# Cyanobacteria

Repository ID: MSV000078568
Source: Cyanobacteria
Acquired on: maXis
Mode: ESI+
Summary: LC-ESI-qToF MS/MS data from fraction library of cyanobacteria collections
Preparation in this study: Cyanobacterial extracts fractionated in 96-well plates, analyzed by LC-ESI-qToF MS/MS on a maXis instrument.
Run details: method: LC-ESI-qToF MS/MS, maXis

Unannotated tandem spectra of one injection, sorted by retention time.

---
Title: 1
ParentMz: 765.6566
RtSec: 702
masses: [159.0403,227.0590,295.0780,363.1007,369.3235,431.1170,499.1456,522.8411,567.1653,763.8746]
heights: [311,999,203,256,221,630,251,171,245,316]

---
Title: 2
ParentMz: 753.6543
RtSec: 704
masses: [431.1135,693.6800,695.6798,709.7195,709.8017,710.7263,711.7223,712.7203,713.7293,750.8795]
heights: [66,64,76,866,93,573,999,495,89,69]

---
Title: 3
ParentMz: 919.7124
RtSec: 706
masses: [159.0355,227.0591,477.4995,531.4927,563.5350,578.5634,579.5618,591.5439,622.5825,651.5934]
heights: [529,999,502,488,502,712,632,484,587,511]

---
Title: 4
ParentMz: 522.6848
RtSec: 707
masses: [227.0627,309.9049,321.0184,331.0093,354.4148,457.0570,493.3589,514.3821,520.6910,520.8291]
heights: [160,145,369,189,145,430,154,154,532,999]

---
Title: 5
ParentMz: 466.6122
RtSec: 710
masses: [159.0384,235.2481,266.0894,267.2304,301.2331,324.3498,347.1739,368.3286,405.4095,463.4835]
heights: [999,779,739,760,819,939,859,939,779,900]

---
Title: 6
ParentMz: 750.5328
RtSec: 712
masses: [187.1602,227.0642,270.2346,575.6262,709.7208,710.7281,711.7212,712.7216,747.8605,748.8721]
heights: [104,139,100,130,999,578,467,113,282,173]

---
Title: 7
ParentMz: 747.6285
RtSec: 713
masses: [159.0376,227.0619,251.2104,431.1234,687.8165,709.7211,710.7256,711.7167,744.9178,745.9086]
heights: [106,273,315,107,125,999,482,273,102,120]

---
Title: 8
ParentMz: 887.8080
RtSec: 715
masses: [227.0608,549.5057,591.5432,592.5455,609.5646,663.7259,775.9053,776.9102,777.9183,885.9743]
heights: [597,212,999,249,214,312,578,542,257,229]

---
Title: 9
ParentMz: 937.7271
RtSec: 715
masses: [227.0580,363.1049,537.5120,571.5269,572.5382,573.5394,599.5385,641.5663,659.5870,660.5903]
heights: [999,346,517,319,814,319,435,356,881,332]

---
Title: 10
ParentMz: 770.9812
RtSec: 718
masses: [159.0370,227.0608,363.1007,431.1194,431.1629,499.1456,567.1727,635.1871,703.1985,703.7856]
heights: [113,999,409,488,128,530,185,260,170,198]

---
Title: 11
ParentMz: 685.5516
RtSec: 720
masses: [227.0575,243.0376,409.3531,439.4375,615.6888,617.8790,664.7757,683.7563]
heights: [612,999,591,580,580,774,666,655]

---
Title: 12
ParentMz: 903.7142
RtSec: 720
masses: [227.0600,363.1041,431.1143,515.4942,520.4977,567.1591,575.5490,635.1844,661.6265,886.9858]
heights: [999,648,342,373,440,379,464,419,590,327]

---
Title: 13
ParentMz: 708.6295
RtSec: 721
masses: [439.4128,495.5066,496.5086,551.5956,552.5958,607.6858,663.7725,664.7751,665.7907,705.8204]
heights: [215,999,478,757,310,201,801,529,219,171]

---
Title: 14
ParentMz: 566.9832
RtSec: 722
masses: [159.0003,227.0054,295.0090,363.0132,364.0182,431.0165,499.0206,499.5854,521.2958,563.4764]
heights: [454,999,160,556,177,485,164,113,106,137]

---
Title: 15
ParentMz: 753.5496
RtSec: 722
masses: [227.0040,685.5998,686.5987,687.5947,693.5185,709.5543,710.5543,711.5435,712.5547,750.6664]
heights: [133,999,385,139,96,260,227,162,273,106]

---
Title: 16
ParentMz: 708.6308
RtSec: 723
masses: [439.2010,495.2642,496.2663,551.3282,552.3298,607.3889,608.3910,663.4518,664.4560,665.4587]
heights: [268,999,336,404,181,208,93,953,467,178]

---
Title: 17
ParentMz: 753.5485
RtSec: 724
masses: [95.0710,141.0864,281.9383,684.4530,685.4340,686.4401,687.4482,709.3785,711.3842,712.3732]
heights: [88,80,74,73,999,432,241,164,198,182]

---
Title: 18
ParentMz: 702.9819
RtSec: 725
masses: [158.9978,227.0037,363.0107,431.0141,432.0197,439.3044,495.3807,551.4567,567.0115,663.6060]
heights: [698,999,249,671,253,351,644,414,134,577]

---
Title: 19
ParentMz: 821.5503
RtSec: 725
masses: [158.9992,160.1103,161.1506,227.0027,499.0533,522.7163,540.5825,685.5986,686.6046,753.7050]
heights: [120,95,99,136,92,110,93,999,211,99]

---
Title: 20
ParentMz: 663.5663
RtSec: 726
masses: [227.0560,363.0968,431.1165,439.4076,495.5015,499.1418,551.5931,607.6752,608.6744,661.7760]
heights: [260,200,99,106,237,110,107,88,123,999]

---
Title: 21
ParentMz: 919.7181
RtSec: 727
masses: [227.0600,565.5056,583.5322,593.5302,624.5533,625.5595,626.5602,643.5789,644.5836,645.5869]
heights: [516,422,243,266,227,999,426,605,261,218]

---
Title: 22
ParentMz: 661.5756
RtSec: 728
masses: [179.1540,207.1631,225.1824,439.4074,489.5412,495.4990,496.4994,549.6017,601.7236,602.7258]
heights: [661,798,999,576,719,989,661,925,846,545]

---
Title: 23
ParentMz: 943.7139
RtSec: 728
masses: [277.3044,571.5012,589.5165,615.5129,616.5191,621.5588,647.5507,665.5730,666.5731,667.5828]
heights: [211,455,390,228,216,401,455,999,345,175]

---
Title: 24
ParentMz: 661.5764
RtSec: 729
masses: [207.1613,225.1789,437.4110,489.5417,495.4948,549.5950,601.7261,658.8146,659.8093,659.9059]
heights: [999,972,641,860,900,629,655,780,595,529]

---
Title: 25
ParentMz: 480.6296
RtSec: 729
masses: [243.0369,245.0770,321.0101,335.3332,372.3492,411.3146,451.4084,464.7285,478.7108,478.7596]
heights: [690,727,944,745,436,709,727,545,999,763]

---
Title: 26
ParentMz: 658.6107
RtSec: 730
masses: [161.1386,225.1814,227.0594,265.1905,295.0977,363.0966,546.6317,629.3677,655.7934,656.8775]
heights: [435,999,346,355,395,363,709,371,346,628]

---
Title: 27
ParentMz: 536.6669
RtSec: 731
masses: [52.0434,125.1454,227.0548,263.9803,335.0746,376.9171,488.0487,533.5711,534.8051,534.8487]
heights: [582,582,483,670,505,582,571,900,835,999]

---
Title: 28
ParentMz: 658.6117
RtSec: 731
masses: [161.1291,207.1597,225.1822,227.0606,383.3288,399.0257,549.5996,601.7440,602.7526,656.9617]
heights: [689,394,999,478,401,373,422,387,401,422]

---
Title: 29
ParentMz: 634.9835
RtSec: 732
masses: [159.0363,227.0568,363.0978,364.1025,365.1047,431.1173,432.1270,482.7593,499.1339,632.6909]
heights: [554,999,739,108,63,598,68,63,132,76]

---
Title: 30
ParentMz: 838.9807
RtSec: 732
masses: [159.0356,175.2010,227.0572,363.0947,431.1166,499.1351,567.1514,635.1737,703.1981,771.2158]
heights: [205,124,999,364,210,126,419,141,217,161]

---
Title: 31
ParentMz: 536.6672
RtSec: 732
masses: [227.0652,232.0871,244.9151,299.2054,450.7210,472.0335,493.7781,503.3506,533.8286,534.0656]
heights: [494,474,515,646,484,504,999,545,494,535]

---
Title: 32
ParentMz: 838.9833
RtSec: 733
masses: [159.0375,227.0555,363.0960,431.1159,499.1339,567.1570,635.1713,703.1932,771.2179,783.9650]
heights: [152,999,164,280,218,359,235,489,130,103]

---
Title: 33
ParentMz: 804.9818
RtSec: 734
masses: [146.1861,147.1882,159.0375,227.0559,363.1021,431.1179,499.1370,568.1538,703.1921,803.2842]
heights: [999,135,222,487,135,117,214,185,143,131]

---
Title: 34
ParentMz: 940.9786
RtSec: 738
masses: [227.0588,363.0955,431.1196,611.4980,665.5735,666.5751,667.5811,699.6062,771.2085,938.0134]
heights: [339,666,454,220,999,614,195,193,363,176]

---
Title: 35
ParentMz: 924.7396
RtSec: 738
masses: [227.0553,625.5655,626.5700,642.5745,643.5826,644.5826,645.5825,920.9981,922.0084,923.0118]
heights: [132,244,157,162,498,435,94,248,999,935]

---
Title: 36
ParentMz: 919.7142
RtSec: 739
masses: [227.0561,582.5190,583.5289,591.5404,592.5403,625.5650,642.5671,643.5782,644.5761,677.6156]
heights: [337,269,272,926,396,791,487,999,777,419]

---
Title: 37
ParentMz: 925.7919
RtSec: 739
masses: [227.0556,369.3275,626.5678,642.5773,643.5768,644.5828,645.5834,922.0073,923.0231,924.0253]
heights: [563,364,310,432,479,577,314,585,999,493]

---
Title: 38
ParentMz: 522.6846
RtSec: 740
masses: [227.0545,273.7038,300.8886,331.0126,379.2750,448.0406,472.2420,473.8830,479.5551,520.8231]
heights: [661,339,287,339,293,287,339,304,356,999]

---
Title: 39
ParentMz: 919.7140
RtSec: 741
masses: [503.4836,531.5045,583.5300,591.5388,592.5478,625.5628,642.5644,643.5748,644.5843,677.6179]
heights: [172,180,224,999,390,266,301,648,357,270]

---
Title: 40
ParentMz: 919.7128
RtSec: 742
masses: [227.0574,504.4895,531.4880,559.4952,591.5384,592.5408,625.5681,643.5812,659.5955,677.6213]
heights: [261,191,349,267,999,449,327,423,227,379]

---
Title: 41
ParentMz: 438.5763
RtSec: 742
masses: [96.9578,173.2177,371.3321,401.0730,405.9476,417.7031]
heights: [426,512,999,451,475,560]

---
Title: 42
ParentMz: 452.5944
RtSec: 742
masses: [179.0696,274.0992,319.1483,352.9741,355.1429,385.3615,408.4783,413.4537,450.4289]
heights: [487,512,536,999,500,329,463,378,426]

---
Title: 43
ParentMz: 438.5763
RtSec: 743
masses: [235.2407,301.3171,370.3082,371.3549,373.3522,415.4084]
heights: [843,977,821,843,865,999]

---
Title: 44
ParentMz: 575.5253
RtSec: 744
masses: [79.9336,227.0525,266.7150,463.5244,475.5150,492.7809,572.6866,572.8417,573.6702,573.8466]
heights: [339,260,321,448,279,291,260,424,999,260]

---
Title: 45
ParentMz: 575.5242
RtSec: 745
masses: [364.9684,417.3949,437.1907,439.3596,463.5247,474.5302,492.7924,508.6880,546.3521,572.8371]
heights: [335,375,402,436,999,362,436,355,355,476]

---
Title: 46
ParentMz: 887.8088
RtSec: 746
masses: [473.4543,515.4888,516.4928,531.4908,575.5369,576.5357,591.5459,609.5632,775.8971,885.9670]
heights: [268,480,314,241,999,390,268,359,530,297]

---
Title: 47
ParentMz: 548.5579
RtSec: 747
masses: [84.0430,133.1442,237.2170,266.1493,329.2635,355.1433,446.4247,530.7832,545.6754,546.6258]
heights: [679,500,512,550,704,563,589,500,653,999]

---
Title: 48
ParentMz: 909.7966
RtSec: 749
masses: [227.0586,307.2213,363.0994,431.1128,635.1792,636.1731,703.2203,765.8892,771.2198,892.0495]
heights: [999,144,235,154,146,137,175,148,183,187]

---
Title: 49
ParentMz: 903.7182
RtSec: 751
masses: [158.9900,226.9862,362.9887,430.9831,460.2971,498.9912,547.3561,634.9797,702.9865,903.7085]
heights: [239,999,349,237,193,149,210,230,163,467]
